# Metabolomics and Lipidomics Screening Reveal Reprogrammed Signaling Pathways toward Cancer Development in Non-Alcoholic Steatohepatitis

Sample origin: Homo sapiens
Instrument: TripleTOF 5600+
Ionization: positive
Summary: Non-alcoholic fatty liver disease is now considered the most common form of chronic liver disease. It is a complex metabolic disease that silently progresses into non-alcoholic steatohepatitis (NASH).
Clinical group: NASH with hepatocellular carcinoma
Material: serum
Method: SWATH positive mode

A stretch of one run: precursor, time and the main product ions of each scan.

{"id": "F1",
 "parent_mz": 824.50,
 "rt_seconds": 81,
 "mz_array": [203.0527, 216.9228, 226.9527, 802.5001, 804.4943, 810.5295, 812.5362, 818.5536, 820.5633, 822.5545],
 "intensity_array": [627, 999, 637, 639, 470, 709, 592, 616, 587, 471]}

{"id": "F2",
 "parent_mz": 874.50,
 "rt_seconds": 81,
 "mz_array": [203.0535, 216.9230, 226.9529, 694.6131, 760.6023, 798.4927, 800.4996, 802.4988, 810.5416, 812.5362],
 "intensity_array": [830, 999, 846, 541, 509, 581, 530, 506, 559, 530]}

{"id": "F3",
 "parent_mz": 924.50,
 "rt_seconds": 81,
 "mz_array": [216.9220, 226.9511, 798.5015, 800.5042, 808.5309, 810.5355, 812.5303, 904.5447, 908.5958, 916.5929],
 "intensity_array": [907, 892, 748, 848, 913, 940, 745, 860, 999, 900]}

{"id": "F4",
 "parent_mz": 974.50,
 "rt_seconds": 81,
 "mz_array": [216.9247, 226.9529, 790.4847, 792.4652, 956.5398, 958.5295, 964.5653, 966.5576, 968.5549, 970.5527],
 "intensity_array": [999, 937, 738, 767, 981, 738, 936, 900, 726, 730]}

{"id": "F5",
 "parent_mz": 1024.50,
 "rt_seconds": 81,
 "mz_array": [216.9230, 1002.4528, 1004.4699, 1006.4608, 1008.4550, 1010.4837, 1012.4809, 1014.4991, 1016.4879, 1022.4871],
 "intensity_array": [700, 871, 815, 940, 777, 785, 999, 933, 968, 888]}

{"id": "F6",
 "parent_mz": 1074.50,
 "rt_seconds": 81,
 "mz_array": [800.5068, 812.5260, 1052.4006, 1060.4207, 1062.4329, 1064.4226, 1066.4227, 1068.4132, 1070.4355, 1072.4608],
 "intensity_array": [670, 606, 755, 756, 859, 883, 795, 895, 832, 999]}

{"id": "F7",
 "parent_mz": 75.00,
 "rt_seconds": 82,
 "mz_array": [53.0397, 58.0671, 59.0500, 59.0627, 60.0483, 61.0399, 64.0178, 65.0368, 70.0656, 72.0839],
 "intensity_array": [361, 94, 999, 401, 114, 719, 138, 119, 145, 125]}

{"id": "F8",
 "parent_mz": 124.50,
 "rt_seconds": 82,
 "mz_array": [58.0646, 59.0709, 64.0142, 80.9470, 82.9438, 84.0445, 90.9756, 96.0773, 104.1053, 118.0847],
 "intensity_array": [468, 118, 226, 999, 329, 168, 312, 288, 131, 445]}

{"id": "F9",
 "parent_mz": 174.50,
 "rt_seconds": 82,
 "mz_array": [70.0644, 80.9470, 82.9446, 85.0279, 90.9754, 110.0707, 116.0703, 130.0958, 137.0681, 138.0521],
 "intensity_array": [999, 797, 321, 98, 332, 191, 325, 128, 110, 182]}

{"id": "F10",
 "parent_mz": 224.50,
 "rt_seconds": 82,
 "mz_array": [80.9471, 82.9446, 90.9762, 96.9211, 201.0744, 203.0521, 204.0570, 205.0613, 218.0877, 219.0844],
 "intensity_array": [769, 321, 346, 117, 119, 999, 353, 170, 108, 138]}

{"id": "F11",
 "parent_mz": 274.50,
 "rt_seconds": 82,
 "mz_array": [80.9482, 82.9457, 90.9776, 104.1082, 104.9933, 165.0149, 203.0538, 216.9239, 221.0200, 225.0367],
 "intensity_array": [999, 302, 161, 283, 169, 130, 513, 148, 710, 133]}

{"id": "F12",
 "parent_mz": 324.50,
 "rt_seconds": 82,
 "mz_array": [80.9484, 82.9456, 90.9773, 140.0692, 191.0418, 203.0538, 206.8951, 216.9244, 221.0185, 280.0945],
 "intensity_array": [627, 234, 192, 227, 209, 999, 190, 402, 304, 484]}

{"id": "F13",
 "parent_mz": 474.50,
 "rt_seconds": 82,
 "mz_array": [80.9476, 196.8660, 198.8623, 206.8943, 208.8907, 216.9222, 218.9198, 226.9519, 256.8205, 280.0930],
 "intensity_array": [252, 196, 203, 366, 277, 999, 372, 341, 295, 344]}

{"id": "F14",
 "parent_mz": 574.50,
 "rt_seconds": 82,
 "mz_array": [206.8945, 208.8911, 216.9233, 218.9201, 226.9527, 254.8248, 256.8215, 264.8530, 266.8508, 392.7967],
 "intensity_array": [493, 350, 999, 345, 349, 338, 502, 304, 307, 362]}

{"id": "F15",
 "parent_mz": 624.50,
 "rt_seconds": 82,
 "mz_array": [191.0404, 203.0532, 206.8947, 216.9237, 218.9208, 226.9523, 254.8232, 256.8216, 382.7702, 392.7982],
 "intensity_array": [285, 453, 368, 999, 314, 443, 378, 550, 285, 295]}

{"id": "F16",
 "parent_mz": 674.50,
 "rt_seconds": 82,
 "mz_array": [191.0412, 203.0535, 206.8941, 216.9234, 218.9206, 226.9532, 254.8243, 256.8209, 392.7978, 400.8281],
 "intensity_array": [260, 857, 259, 999, 343, 509, 269, 375, 270, 309]}

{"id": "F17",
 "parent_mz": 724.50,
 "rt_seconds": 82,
 "mz_array": [203.0539, 216.9241, 218.9221, 226.9537, 383.1157, 392.7979, 400.8293, 586.7334, 712.6733, 722.7025],
 "intensity_array": [999, 964, 335, 533, 250, 355, 280, 271, 267, 279]}

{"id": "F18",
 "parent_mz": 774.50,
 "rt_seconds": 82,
 "mz_array": [203.0534, 216.9231, 226.9525, 392.7967, 752.5709, 760.6089, 762.6027, 764.5964, 770.6304, 772.6264],
 "intensity_array": [839, 999, 629, 347, 326, 388, 439, 345, 430, 510]}

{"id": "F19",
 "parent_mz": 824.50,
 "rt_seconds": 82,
 "mz_array": [203.0537, 216.9235, 226.9533, 383.1167, 802.4971, 804.4895, 808.5347, 810.5333, 818.5523, 820.5594],
 "intensity_array": [999, 692, 461, 354, 356, 352, 355, 466, 378, 404]}

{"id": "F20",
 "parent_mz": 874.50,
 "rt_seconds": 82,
 "mz_array": [203.0533, 216.9235, 226.9518, 798.5009, 800.5006, 802.5037, 808.5256, 810.5345, 812.5323, 818.5515],
 "intensity_array": [776, 999, 768, 489, 727, 696, 524, 809, 565, 531]}

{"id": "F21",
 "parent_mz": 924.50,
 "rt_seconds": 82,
 "mz_array": [216.9230, 226.9520, 798.5026, 800.5010, 810.5294, 812.5282, 904.5670, 906.5916, 908.5986, 916.5873],
 "intensity_array": [999, 744, 709, 987, 915, 780, 725, 846, 795, 757]}

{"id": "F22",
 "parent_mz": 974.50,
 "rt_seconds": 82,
 "mz_array": [216.9239, 226.9524, 828.5648, 830.5746, 952.5190, 954.5294, 956.5359, 958.5262, 960.5197, 966.5560],
 "intensity_array": [981, 790, 762, 670, 756, 780, 999, 883, 674, 758]}

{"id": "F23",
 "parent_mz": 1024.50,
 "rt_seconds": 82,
 "mz_array": [810.5303, 1004.4667, 1006.4647, 1008.4438, 1010.4618, 1012.4858, 1014.4855, 1016.4870, 1022.4935, 1024.5133],
 "intensity_array": [685, 716, 841, 832, 720, 700, 999, 908, 900, 868]}

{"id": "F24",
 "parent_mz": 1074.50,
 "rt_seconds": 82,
 "mz_array": [808.5076, 1054.3832, 1058.3828, 1060.4364, 1062.4111, 1064.4181, 1066.4125, 1068.4081, 1070.4205, 1072.4406],
 "intensity_array": [764, 826, 664, 790, 999, 806, 827, 715, 618, 786]}

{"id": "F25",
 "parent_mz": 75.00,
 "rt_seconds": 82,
 "mz_array": [53.0009, 58.0671, 59.0587, 60.0574, 60.0669, 61.0387, 64.0160, 68.0525, 70.0623, 72.0809],
 "intensity_array": [22, 31, 999, 23, 22, 263, 30, 23, 55, 79]}

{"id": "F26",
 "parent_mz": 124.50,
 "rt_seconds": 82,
 "mz_array": [58.0648, 59.0717, 60.0802, 80.9468, 82.9437, 84.0438, 90.9761, 96.0773, 104.1055, 118.0847],
 "intensity_array": [999, 324, 250, 739, 235, 150, 171, 341, 427, 966]}

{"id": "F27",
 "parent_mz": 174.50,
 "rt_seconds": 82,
 "mz_array": [70.0657, 80.9484, 82.9453, 85.0290, 90.9765, 110.0714, 116.0710, 130.0950, 138.0544, 152.0822],
 "intensity_array": [799, 999, 401, 130, 395, 193, 272, 111, 121, 100]}

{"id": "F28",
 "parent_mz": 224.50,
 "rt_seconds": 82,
 "mz_array": [80.9476, 82.9450, 90.9764, 96.9216, 104.9926, 158.9637, 191.0409, 203.0524, 204.0570, 205.0608],
 "intensity_array": [749, 286, 336, 118, 93, 85, 104, 999, 420, 170]}

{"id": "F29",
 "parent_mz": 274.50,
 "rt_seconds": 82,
 "mz_array": [80.9480, 82.9455, 90.9772, 104.9928, 165.0145, 203.0533, 204.0569, 216.9242, 221.0194, 225.0373],
 "intensity_array": [999, 299, 163, 373, 176, 702, 121, 172, 459, 203]}

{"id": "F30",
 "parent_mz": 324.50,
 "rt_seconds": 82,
 "mz_array": [80.9467, 82.9439, 90.9760, 140.0680, 191.0406, 203.0521, 206.8940, 216.9226, 221.0189, 280.0927],
 "intensity_array": [606, 223, 166, 345, 170, 999, 165, 362, 152, 257]}

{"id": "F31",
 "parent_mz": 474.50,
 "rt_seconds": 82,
 "mz_array": [80.9479, 191.0427, 198.8624, 203.0532, 206.8946, 208.8916, 216.9232, 218.9205, 226.9525, 256.8216],
 "intensity_array": [252, 231, 195, 227, 370, 273, 999, 355, 322, 256]}

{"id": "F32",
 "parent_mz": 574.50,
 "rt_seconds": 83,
 "mz_array": [191.0411, 206.8942, 208.8911, 216.9230, 218.9201, 226.9529, 254.8242, 256.8215, 264.8535, 392.7962],
 "intensity_array": [277, 441, 293, 999, 340, 335, 335, 534, 261, 331]}

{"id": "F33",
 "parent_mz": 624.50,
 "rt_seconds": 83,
 "mz_array": [191.0409, 203.0528, 206.8941, 216.9226, 218.9200, 226.9522, 254.8246, 256.8208, 264.8521, 266.8503],
 "intensity_array": [314, 878, 344, 999, 360, 468, 493, 604, 299, 287]}

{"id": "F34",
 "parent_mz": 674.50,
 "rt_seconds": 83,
 "mz_array": [203.0538, 216.9230, 218.9200, 226.9523, 232.8980, 254.8241, 256.8219, 392.7982, 400.8281, 402.8261],
 "intensity_array": [674, 999, 329, 563, 279, 282, 297, 265, 303, 278]}

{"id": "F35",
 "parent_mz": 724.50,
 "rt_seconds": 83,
 "mz_array": [203.0535, 216.9229, 218.9206, 219.0282, 226.9532, 383.1175, 392.7957, 400.8281, 402.8251, 586.7332],
 "intensity_array": [999, 875, 298, 263, 522, 270, 287, 243, 247, 249]}

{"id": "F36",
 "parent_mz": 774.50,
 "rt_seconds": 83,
 "mz_array": [203.0533, 216.9240, 226.9533, 392.7961, 760.6074, 762.6032, 764.5989, 768.5913, 770.6318, 772.6334],
 "intensity_array": [999, 822, 493, 359, 358, 307, 255, 295, 281, 395]}

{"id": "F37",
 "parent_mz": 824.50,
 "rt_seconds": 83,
 "mz_array": [203.0539, 216.9234, 226.9530, 802.4915, 804.4937, 808.5307, 810.5345, 812.5293, 816.5221, 820.5604],
 "intensity_array": [999, 822, 586, 424, 386, 439, 455, 533, 406, 501]}

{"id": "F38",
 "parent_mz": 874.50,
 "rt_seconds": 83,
 "mz_array": [203.0529, 216.9231, 226.9516, 383.1138, 800.4977, 802.4952, 808.5253, 810.5310, 812.5275, 820.5486],
 "intensity_array": [999, 585, 471, 326, 337, 372, 318, 421, 334, 385]}

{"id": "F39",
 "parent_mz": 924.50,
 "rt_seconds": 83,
 "mz_array": [203.0533, 216.9230, 226.9520, 792.4629, 798.4965, 800.5009, 802.4935, 808.5255, 810.5350, 904.5551],
 "intensity_array": [999, 885, 664, 664, 697, 867, 658, 730, 661, 677]}

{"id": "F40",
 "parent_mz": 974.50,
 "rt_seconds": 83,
 "mz_array": [203.0548, 216.9238, 226.9532, 956.5329, 958.5272, 962.5218, 964.5446, 966.5620, 968.5337, 972.5325],
 "intensity_array": [999, 752, 654, 912, 778, 810, 891, 917, 811, 790]}

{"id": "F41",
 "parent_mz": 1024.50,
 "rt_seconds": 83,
 "mz_array": [203.0529, 216.9231, 820.5579, 1004.4612, 1006.4601, 1012.4732, 1014.4861, 1016.4839, 1020.4597, 1022.5201],
 "intensity_array": [999, 694, 720, 672, 783, 720, 716, 663, 669, 627]}

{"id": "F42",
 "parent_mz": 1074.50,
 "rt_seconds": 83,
 "mz_array": [800.5056, 802.4874, 810.5282, 1054.4091, 1058.3965, 1060.4053, 1062.4207, 1064.4272, 1070.4360, 1072.4449],
 "intensity_array": [628, 596, 603, 534, 646, 766, 927, 723, 766, 999]}

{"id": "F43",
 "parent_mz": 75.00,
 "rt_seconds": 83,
 "mz_array": [56.0524, 58.0633, 59.0605, 60.0635, 60.0816, 61.0401, 69.0284],
 "intensity_array": [29, 56, 999, 49, 24, 126, 20]}

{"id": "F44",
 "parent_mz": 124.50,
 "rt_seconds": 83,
 "mz_array": [58.0651, 59.0731, 60.0814, 80.9483, 82.9457, 84.0450, 90.9774, 96.0791, 104.1079, 118.0867],
 "intensity_array": [893, 366, 300, 467, 148, 141, 116, 205, 472, 999]}

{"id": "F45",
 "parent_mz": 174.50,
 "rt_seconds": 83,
 "mz_array": [59.0607, 70.0661, 80.9483, 82.9450, 85.0296, 90.9775, 110.0727, 116.0726, 118.0878, 145.0484],
 "intensity_array": [106, 710, 999, 422, 209, 424, 218, 184, 472, 106]}

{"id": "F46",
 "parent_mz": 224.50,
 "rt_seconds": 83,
 "mz_array": [80.9484, 82.9457, 90.9772, 96.9226, 104.9941, 158.9645, 191.0410, 203.0522, 204.0574, 205.0599],
 "intensity_array": [712, 262, 306, 107, 116, 84, 111, 999, 424, 148]}

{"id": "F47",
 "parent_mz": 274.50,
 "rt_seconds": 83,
 "mz_array": [80.9471, 82.9446, 90.9766, 104.9916, 165.0135, 203.0525, 204.0571, 216.9227, 221.0193, 225.0363],
 "intensity_array": [999, 381, 202, 285, 249, 925, 185, 183, 409, 240]}

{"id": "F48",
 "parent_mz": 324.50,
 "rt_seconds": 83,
 "mz_array": [80.9466, 82.9439, 90.9759, 140.0679, 191.0396, 203.0521, 206.8943, 216.9229, 218.9201, 280.0922],
 "intensity_array": [601, 234, 174, 272, 222, 999, 183, 402, 184, 170]}

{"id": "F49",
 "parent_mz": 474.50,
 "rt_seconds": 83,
 "mz_array": [80.9472, 191.0403, 198.8623, 206.8942, 208.8912, 216.9226, 218.9197, 226.9514, 254.8230, 256.8206],
 "intensity_array": [260, 222, 231, 397, 267, 999, 391, 405, 228, 285]}

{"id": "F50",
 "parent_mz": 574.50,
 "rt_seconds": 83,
 "mz_array": [191.0407, 206.8948, 208.8906, 216.9228, 218.9201, 226.9518, 254.8228, 256.8203, 382.7678, 392.7945],
 "intensity_array": [321, 442, 298, 999, 344, 335, 315, 514, 281, 306]}

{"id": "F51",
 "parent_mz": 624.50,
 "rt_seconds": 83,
 "mz_array": [191.0399, 203.0516, 206.8932, 216.9222, 218.9193, 226.9511, 254.8218, 256.8200, 264.8519, 392.7932],
 "intensity_array": [330, 326, 362, 999, 326, 432, 403, 478, 277, 328]}

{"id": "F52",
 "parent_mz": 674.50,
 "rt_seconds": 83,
 "mz_array": [191.0397, 203.0532, 206.8935, 216.9223, 218.9192, 226.9519, 254.8222, 256.8194, 392.7953, 402.8235],
 "intensity_array": [283, 817, 269, 999, 359, 493, 274, 354, 278, 314]}

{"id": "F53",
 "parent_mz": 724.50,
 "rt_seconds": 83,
 "mz_array": [203.0535, 216.9231, 218.9202, 226.9527, 392.7963, 400.8273, 402.8236, 702.6460, 712.6796, 722.6997],
 "intensity_array": [999, 949, 307, 502, 304, 239, 230, 231, 262, 275]}

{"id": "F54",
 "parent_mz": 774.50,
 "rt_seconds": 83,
 "mz_array": [203.0525, 216.9220, 226.9511, 392.7945, 760.6068, 762.6022, 764.5980, 768.6193, 770.6323, 772.6340],
 "intensity_array": [999, 694, 491, 264, 265, 263, 246, 270, 309, 363]}

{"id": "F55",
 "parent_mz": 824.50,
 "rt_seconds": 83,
 "mz_array": [203.0524, 216.9225, 226.9514, 383.1158, 800.4974, 802.4897, 810.5351, 814.5173, 820.5615, 822.5511],
 "intensity_array": [999, 502, 346, 413, 297, 319, 400, 270, 345, 261]}

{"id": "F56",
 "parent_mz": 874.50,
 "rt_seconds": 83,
 "mz_array": [203.0518, 216.9216, 226.9502, 762.5939, 804.4893, 808.5172, 810.5348, 812.5238, 814.4947, 854.5886],
 "intensity_array": [999, 677, 634, 379, 379, 389, 416, 448, 372, 374]}

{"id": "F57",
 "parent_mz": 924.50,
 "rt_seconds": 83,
 "mz_array": [203.0532, 216.9222, 226.9524, 383.1164, 790.4754, 796.4599, 802.4987, 810.5265, 904.5657, 908.5989],
 "intensity_array": [999, 415, 362, 516, 393, 341, 392, 460, 357, 387]}

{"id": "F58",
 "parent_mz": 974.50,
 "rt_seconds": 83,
 "mz_array": [203.0538, 216.9230, 226.9518, 792.4720, 820.5569, 954.5236, 956.5344, 964.5568, 966.5558, 972.5493],
 "intensity_array": [999, 599, 503, 506, 470, 610, 569, 699, 694, 564]}

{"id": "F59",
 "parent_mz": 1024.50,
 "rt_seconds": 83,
 "mz_array": [203.0524, 810.5272, 1004.4592, 1006.4595, 1008.4492, 1012.4769, 1014.4885, 1016.4868, 1020.4753, 1022.4988],
 "intensity_array": [733, 720, 974, 814, 955, 900, 958, 836, 824, 999]}

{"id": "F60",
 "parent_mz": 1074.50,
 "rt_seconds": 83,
 "mz_array": [203.0526, 383.1177, 812.5224, 1054.3923, 1060.4332, 1062.4156, 1064.4166, 1066.4247, 1070.4294, 1072.4519],
 "intensity_array": [999, 656, 413, 408, 409, 472, 500, 463, 465, 462]}

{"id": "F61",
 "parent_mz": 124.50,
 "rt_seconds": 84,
 "mz_array": [58.0653, 59.0728, 60.0814, 80.9483, 82.9457, 84.0444, 96.0794, 104.1078, 118.0874, 119.0909],
 "intensity_array": [958, 398, 284, 348, 101, 116, 168, 414, 999, 139]}

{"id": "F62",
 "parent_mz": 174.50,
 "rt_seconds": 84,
 "mz_array": [59.0650, 70.0659, 80.9483, 82.9454, 85.0293, 90.9770, 110.0722, 116.0709, 118.0873, 130.0934],
 "intensity_array": [178, 662, 999, 413, 199, 422, 201, 207, 903, 142]}

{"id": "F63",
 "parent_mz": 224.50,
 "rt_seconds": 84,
 "mz_array": [80.9468, 82.9442, 90.9762, 96.9217, 104.9914, 158.9637, 191.0391, 203.0515, 204.0565, 205.0602],
 "intensity_array": [615, 260, 324, 92, 110, 83, 119, 999, 397, 133]}

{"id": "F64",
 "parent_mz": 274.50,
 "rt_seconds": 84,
 "mz_array": [80.9460, 82.9434, 90.9752, 104.9908, 135.0026, 165.0126, 203.0510, 216.9223, 221.0176, 225.0343],
 "intensity_array": [999, 345, 196, 272, 158, 232, 761, 164, 207, 203]}

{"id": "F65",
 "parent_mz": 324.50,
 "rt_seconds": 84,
 "mz_array": [80.9462, 82.9434, 90.9753, 140.0674, 191.0397, 203.0513, 204.0564, 206.8929, 216.9220, 218.9186],
 "intensity_array": [531, 212, 177, 222, 193, 999, 160, 148, 341, 141]}

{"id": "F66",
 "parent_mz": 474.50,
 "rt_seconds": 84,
 "mz_array": [80.9467, 191.0403, 196.8650, 198.8617, 206.8939, 208.8908, 216.9229, 218.9209, 226.9525, 256.8215],
 "intensity_array": [257, 273, 232, 232, 365, 256, 999, 398, 372, 277]}

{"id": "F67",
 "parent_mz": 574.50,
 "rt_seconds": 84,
 "mz_array": [191.0392, 206.8930, 208.8903, 216.9211, 218.9185, 226.9505, 254.8222, 256.8194, 264.8515, 392.7933],
 "intensity_array": [321, 407, 320, 999, 326, 304, 407, 569, 256, 295]}

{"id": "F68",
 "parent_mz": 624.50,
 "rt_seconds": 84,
 "mz_array": [191.0398, 203.0515, 206.8923, 216.9213, 218.9190, 226.9509, 254.8227, 256.8192, 258.8163, 382.7647],
 "intensity_array": [445, 500, 371, 999, 337, 491, 474, 571, 313, 334]}

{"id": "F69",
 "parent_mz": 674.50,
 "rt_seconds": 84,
 "mz_array": [191.0410, 203.0536, 216.9231, 218.9204, 226.9521, 232.8973, 254.8234, 256.8210, 400.8279, 402.8260],
 "intensity_array": [309, 684, 999, 308, 528, 271, 269, 347, 267, 332]}

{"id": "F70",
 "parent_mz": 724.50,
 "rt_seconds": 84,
 "mz_array": [203.0534, 216.9232, 218.9203, 219.0277, 226.9521, 383.1163, 392.7970, 400.8305, 402.8268, 712.6682],
 "intensity_array": [999, 779, 231, 214, 449, 297, 253, 228, 222, 223]}

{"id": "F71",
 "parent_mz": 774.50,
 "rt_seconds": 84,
 "mz_array": [203.0522, 216.9222, 219.0271, 226.9514, 383.1170, 392.7950, 576.7012, 762.6028, 770.6282, 772.6315],
 "intensity_array": [999, 349, 162, 237, 337, 170, 158, 173, 193, 145]}

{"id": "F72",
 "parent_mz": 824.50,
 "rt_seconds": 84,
 "mz_array": [203.0532, 216.9229, 226.9521, 383.1170, 802.4987, 804.4849, 808.5314, 812.5247, 816.5391, 820.5640],
 "intensity_array": [999, 517, 366, 302, 306, 280, 359, 316, 276, 290]}

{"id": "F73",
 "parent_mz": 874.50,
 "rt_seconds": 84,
 "mz_array": [203.0523, 216.9228, 226.9517, 383.1160, 802.4958, 808.5317, 810.5239, 812.5202, 820.5677, 852.6119],
 "intensity_array": [999, 583, 467, 427, 393, 353, 422, 390, 430, 370]}

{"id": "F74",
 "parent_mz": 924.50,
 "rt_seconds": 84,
 "mz_array": [203.0520, 216.9225, 226.9508, 792.4644, 794.4575, 800.4957, 802.4945, 810.5312, 904.5635, 908.5990],
 "intensity_array": [999, 714, 616, 629, 656, 833, 735, 619, 765, 755]}

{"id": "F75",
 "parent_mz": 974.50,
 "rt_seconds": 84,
 "mz_array": [203.0526, 216.9210, 226.9502, 954.5258, 956.5342, 958.5260, 964.5594, 966.5455, 968.5620, 972.5425],
 "intensity_array": [999, 600, 539, 811, 566, 616, 752, 554, 543, 627]}

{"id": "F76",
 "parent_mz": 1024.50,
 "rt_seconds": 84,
 "mz_array": [203.0520, 216.9226, 226.9518, 782.4443, 1002.4415, 1004.4741, 1006.4443, 1014.4822, 1016.4885, 1022.5115],
 "intensity_array": [999, 788, 785, 798, 837, 889, 778, 927, 801, 876]}

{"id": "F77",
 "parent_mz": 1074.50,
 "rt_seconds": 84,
 "mz_array": [203.0528, 383.1135, 804.4822, 810.5308, 818.5352, 1052.5542, 1062.4244, 1064.4210, 1066.4028, 1070.4186],
 "intensity_array": [999, 786, 575, 534, 552, 487, 511, 609, 534, 485]}

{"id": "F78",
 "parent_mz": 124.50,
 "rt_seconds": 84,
 "mz_array": [58.0654, 59.0727, 60.0812, 80.9483, 82.9457, 84.0449, 96.0791, 104.1079, 118.0872, 119.0902],
 "intensity_array": [979, 425, 280, 313, 121, 101, 109, 402, 999, 137]}

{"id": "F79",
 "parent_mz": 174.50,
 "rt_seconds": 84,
 "mz_array": [70.0659, 80.9482, 82.9454, 84.0816, 85.0287, 90.9771, 110.0725, 118.0871, 130.0876, 143.1187],
 "intensity_array": [475, 604, 264, 190, 186, 263, 179, 999, 195, 147]}

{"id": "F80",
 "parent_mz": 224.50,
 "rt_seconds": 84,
 "mz_array": [80.9463, 82.9437, 90.9753, 96.9204, 104.9913, 158.9636, 191.0391, 203.0508, 204.0561, 205.0590],
 "intensity_array": [719, 261, 348, 100, 154, 90, 106, 999, 437, 161]}

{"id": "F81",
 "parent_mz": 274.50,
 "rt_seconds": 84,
 "mz_array": [80.9460, 82.9435, 90.9755, 104.9907, 165.0134, 203.0516, 204.0562, 216.9229, 221.0183, 225.0350],
 "intensity_array": [999, 315, 183, 270, 231, 801, 178, 168, 177, 238]}

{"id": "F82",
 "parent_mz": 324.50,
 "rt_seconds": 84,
 "mz_array": [80.9462, 82.9436, 90.9755, 140.0672, 191.0398, 203.0508, 204.0549, 206.8928, 216.9214, 218.9183],
 "intensity_array": [541, 264, 136, 160, 187, 999, 140, 123, 323, 139]}

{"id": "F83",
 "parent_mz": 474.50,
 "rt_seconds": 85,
 "mz_array": [80.9473, 191.0406, 196.8650, 198.8620, 206.8948, 208.8910, 216.9235, 218.9214, 226.9528, 256.8216],
 "intensity_array": [273, 242, 244, 227, 333, 223, 999, 388, 350, 278]}

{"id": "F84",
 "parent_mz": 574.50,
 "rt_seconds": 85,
 "mz_array": [191.0408, 206.8950, 208.8912, 216.9229, 218.9197, 226.9506, 254.8243, 256.8223, 266.8505, 392.7946],
 "intensity_array": [379, 448, 321, 999, 330, 346, 401, 542, 290, 321]}

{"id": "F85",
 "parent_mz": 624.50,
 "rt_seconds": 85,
 "mz_array": [191.0402, 203.0523, 206.8943, 208.8912, 216.9225, 218.9190, 226.9510, 254.8233, 256.8200, 258.8161],
 "intensity_array": [349, 405, 341, 245, 999, 346, 478, 370, 518, 241]}

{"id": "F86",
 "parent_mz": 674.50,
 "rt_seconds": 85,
 "mz_array": [191.0409, 203.0529, 216.9223, 218.9208, 226.9524, 254.8229, 256.8202, 392.7952, 400.8293, 402.8235],
 "intensity_array": [364, 918, 999, 414, 541, 356, 441, 293, 290, 305]}

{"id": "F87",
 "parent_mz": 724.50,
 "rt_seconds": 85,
 "mz_array": [203.0513, 216.9220, 219.0252, 226.9503, 383.1147, 392.7954, 400.8265, 402.8248, 712.6735, 714.6689],
 "intensity_array": [999, 531, 190, 358, 281, 211, 191, 224, 202, 191]}

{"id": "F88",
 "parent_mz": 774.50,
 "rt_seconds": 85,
 "mz_array": [203.0528, 216.9224, 226.9510, 383.1152, 392.7949, 576.6964, 586.7279, 760.6044, 770.6273, 772.6287],
 "intensity_array": [999, 423, 319, 273, 199, 185, 185, 188, 196, 201]}

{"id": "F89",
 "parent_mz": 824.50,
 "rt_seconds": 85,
 "mz_array": [203.0534, 216.9232, 219.0269, 226.9522, 383.1181, 802.5027, 804.4866, 808.5078, 818.5544, 820.5655],
 "intensity_array": [999, 391, 209, 289, 281, 234, 228, 245, 302, 242]}

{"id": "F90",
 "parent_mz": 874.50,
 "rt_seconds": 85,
 "mz_array": [203.0537, 216.9226, 226.9520, 383.1182, 704.6468, 800.5043, 802.4990, 804.5024, 810.5273, 854.6183],
 "intensity_array": [999, 644, 515, 546, 341, 365, 310, 350, 456, 326]}

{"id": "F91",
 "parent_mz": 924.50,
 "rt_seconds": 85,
 "mz_array": [203.0531, 216.9236, 802.4868, 808.5295, 904.5801, 906.5876, 908.5950, 910.5854, 914.5933, 920.6002],
 "intensity_array": [999, 574, 563, 512, 545, 571, 603, 580, 524, 511]}

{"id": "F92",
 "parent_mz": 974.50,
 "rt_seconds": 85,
 "mz_array": [203.0523, 216.9228, 226.9517, 800.4991, 830.5831, 954.5356, 956.5283, 958.5380, 962.5175, 966.5612],
 "intensity_array": [999, 581, 484, 502, 558, 501, 668, 557, 581, 480]}

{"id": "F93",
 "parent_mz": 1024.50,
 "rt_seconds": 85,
 "mz_array": [203.0518, 383.1147, 1004.4607, 1006.4622, 1008.4406, 1014.4869, 1016.4979, 1018.4735, 1022.4755, 1024.5044],
 "intensity_array": [999, 548, 455, 478, 413, 625, 469, 406, 512, 453]}

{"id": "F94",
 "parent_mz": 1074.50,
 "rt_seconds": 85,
 "mz_array": [203.0529, 383.1167, 802.4938, 810.5292, 1062.4307, 1064.4310, 1066.4130, 1068.4249, 1070.4440, 1072.4385],
 "intensity_array": [999, 601, 388, 498, 515, 551, 503, 507, 389, 475]}

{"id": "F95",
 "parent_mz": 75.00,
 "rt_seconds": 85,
 "mz_array": [56.0506, 58.8792, 59.0591, 60.0620, 61.0385],
 "intensity_array": [21, 33, 999, 126, 240]}

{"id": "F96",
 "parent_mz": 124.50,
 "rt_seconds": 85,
 "mz_array": [58.0642, 59.0712, 60.0800, 80.9462, 82.9434, 84.0433, 96.0766, 104.1054, 118.0847, 119.0874],
 "intensity_array": [999, 480, 284, 309, 101, 132, 111, 403, 928, 120]}

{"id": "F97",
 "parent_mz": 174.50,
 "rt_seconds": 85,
 "mz_array": [70.0642, 80.9465, 82.9438, 84.0796, 85.0278, 90.9761, 118.0855, 130.0868, 143.1173, 162.1126],
 "intensity_array": [462, 500, 177, 402, 278, 240, 999, 257, 248, 363]}

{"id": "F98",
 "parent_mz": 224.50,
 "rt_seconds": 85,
 "mz_array": [80.9472, 82.9442, 90.9758, 96.9217, 104.9914, 158.9631, 191.0406, 203.0512, 204.0565, 205.0594],
 "intensity_array": [482, 185, 273, 63, 119, 83, 100, 999, 389, 139]}

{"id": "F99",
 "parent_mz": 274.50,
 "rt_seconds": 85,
 "mz_array": [80.9472, 82.9447, 90.9767, 104.9920, 135.0032, 165.0142, 203.0528, 204.0576, 216.9239, 225.0356],
 "intensity_array": [999, 280, 180, 315, 172, 254, 920, 196, 167, 258]}

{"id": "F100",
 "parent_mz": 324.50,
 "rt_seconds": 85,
 "mz_array": [80.9475, 82.9450, 90.9772, 140.0684, 158.9640, 191.0408, 203.0528, 204.0564, 206.8940, 216.9230],
 "intensity_array": [496, 191, 156, 145, 125, 194, 999, 175, 115, 270]}
